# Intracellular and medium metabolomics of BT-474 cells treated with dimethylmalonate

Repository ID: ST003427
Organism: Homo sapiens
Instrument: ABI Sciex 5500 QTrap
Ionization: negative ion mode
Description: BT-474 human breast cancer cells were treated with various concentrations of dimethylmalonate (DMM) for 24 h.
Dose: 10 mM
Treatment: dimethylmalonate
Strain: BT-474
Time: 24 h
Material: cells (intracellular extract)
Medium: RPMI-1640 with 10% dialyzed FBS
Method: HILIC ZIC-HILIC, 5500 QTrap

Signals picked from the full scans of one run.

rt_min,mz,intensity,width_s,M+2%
4.69,78.960,1.1e5,6,-
4.71,408.011,4.4e4,5,-
4.72,408.011,3.8e4,13,-
4.82,408.011,1.2e4,12,-
4.89,78.960,1.8e5,5,-
4.90,408.011,3.9e3,4,-
4.98,78.960,4.7e5,7,-
4.98,408.011,3.6e4,8,-
5.04,78.960,3.4e5,4,-
5.04,408.011,2.6e4,4,-
5.07,78.960,1.9e5,4,-
5.07,408.011,1.2e4,3,-
5.12,408.011,4.1e3,4,-
5.24,87.009,2.3e5,21,-
5.31,408.011,3.8e3,4,-
5.36,78.960,8.1e3,3,-
5.36,408.011,3.8e3,5,-
5.37,78.960,1.3e4,3,-
5.41,78.960,2.0e4,4,-
5.42,408.011,1.3e4,4,-
5.44,78.960,5.1e4,3,-
5.46,408.011,2.8e4,5,-
5.50,408.011,6.4e4,4,-
5.51,78.960,2.0e3,10,-
5.53,408.011,1.2e5,9,-
5.55,78.960,2.8e5,3,-
5.55,79.957,1.8e3,4,-
5.57,408.011,1.1e5,4,-
5.58,78.960,2.7e5,4,-
5.62,78.960,2.5e5,4,-
5.64,408.011,9.9e4,4,-
5.66,78.960,3.0e5,9,-
5.66,408.011,6.8e4,7,-
5.69,78.960,9.2e4,4,-
5.73,87.009,5.4e4,4,-
5.75,408.011,1.1e4,5,-
5.78,408.011,8.5e3,4,-
5.80,78.960,1.5e4,3,-
5.84,78.960,1.1e4,5,-
5.84,408.011,3.7e3,5,-
5.93,408.011,2.5e3,4,-
5.97,78.960,5.2e3,14,-
6.01,79.957,1.4e3,6,-
6.07,78.960,1.3e4,4,-
6.11,272.900,1.0e6,10,-
6.11,78.960,3.6e4,4,-
6.11,408.011,4.7e3,5,-
6.13,408.011,5.0e3,5,-
6.13,408.011,2.1e3,11,-
6.16,78.960,4.4e4,7,-
6.16,120.012,3.6e4,46,-
6.16,408.011,4.8e3,7,-
6.25,88.040,4.8e6,10,-
6.25,73.033,8.6e4,17,-
6.25,408.011,3.0e4,7,-
6.25,87.009,1.6e4,15,-
6.27,78.960,5.2e3,11,-
6.29,88.040,5.1e6,6,-
6.33,408.011,7.7e4,7,-
6.35,78.960,2.1e5,11,-
6.37,102.056,7.7e6,11,-
6.37,88.040,1.8e6,5,-
6.37,408.011,7.0e4,7,-
6.40,128.035,2.5e6,10,-
6.40,408.011,6.8e4,5,-
6.44,78.960,1.1e5,5,-
6.44,408.011,4.8e4,5,-
6.48,79.957,1.1e7,11,-
6.50,408.011,1.3e4,7,-
6.50,78.960,1.6e3,5,-
6.58,88.040,2.9e6,12,-
6.60,115.004,1.0e6,6,-
6.62,88.040,4.1e6,8,-
6.62,78.960,1.8e3,9,-
6.64,408.011,3.5e3,7,-
6.68,87.009,5.2e4,11,-
6.76,78.960,4.2e3,14,-
6.76,408.011,1.6e3,9,-
6.88,73.033,8.7e6,13,-
6.88,99.009,1.6e6,12,-
6.88,78.960,2.1e3,6,-
6.91,78.960,3.5e3,7,-
6.91,78.960,3.2e3,9,-
6.93,78.960,1.7e3,12,-
6.96,88.040,2.0e5,10,-
7.03,71.014,3.3e4,9,-
7.08,408.011,1.1e3,15,-
7.13,88.040,3.2e4,9,-
7.16,115.004,2.4e4,8,-
7.18,78.960,4.8e3,9,-
7.20,120.012,4.7e5,10,-
7.20,74.007,1.4e5,10,-
7.24,78.960,1.1e4,8,-
7.27,408.011,5.2e3,9,-
7.29,78.960,1.1e4,8,-
7.31,115.004,7.2e4,5,-
7.31,78.960,9.0e3,5,-
7.31,408.011,3.4e3,5,-
7.47,115.004,1.3e6,9,-
7.47,71.014,4.6e5,11,-
7.47,426.020,2.4e2,11,-
7.49,71.014,1.2e5,13,-
7.60,88.040,1.3e4,38,-
7.60,408.011,5.5e3,5,-
7.62,408.011,4.6e3,8,-
7.94,408.011,1.9e4,7,-
7.94,78.960,3.6e3,7,-
7.96,426.020,9.8e3,11,-
8.01,408.011,1.1e4,4,-
8.07,408.011,3.8e3,5,-
8.13,74.007,9.9e2,6,-
8.17,408.011,5.1e2,7,-
8.25,74.007,5.4e2,6,-
8.31,78.960,3.3e3,6,-
8.33,71.014,5.5e4,29,-
8.39,78.960,4.4e3,7,-
8.41,408.011,4.1e2,7,-
8.69,78.960,1.4e3,6,-
8.76,111.009,3.5e6,26,-
8.76,173.009,3.1e5,26,-
8.78,408.011,3.1e2,7,-
8.85,78.960,2.7e3,12,-
8.96,78.960,2.7e3,4,-
9.10,408.011,5.1e2,4,-
9.18,78.960,2.5e3,7,-
9.24,78.960,1.1e3,17,-
12.79,156.078,3.9e5,18,-
12.82,131.083,5.6e6,19,-
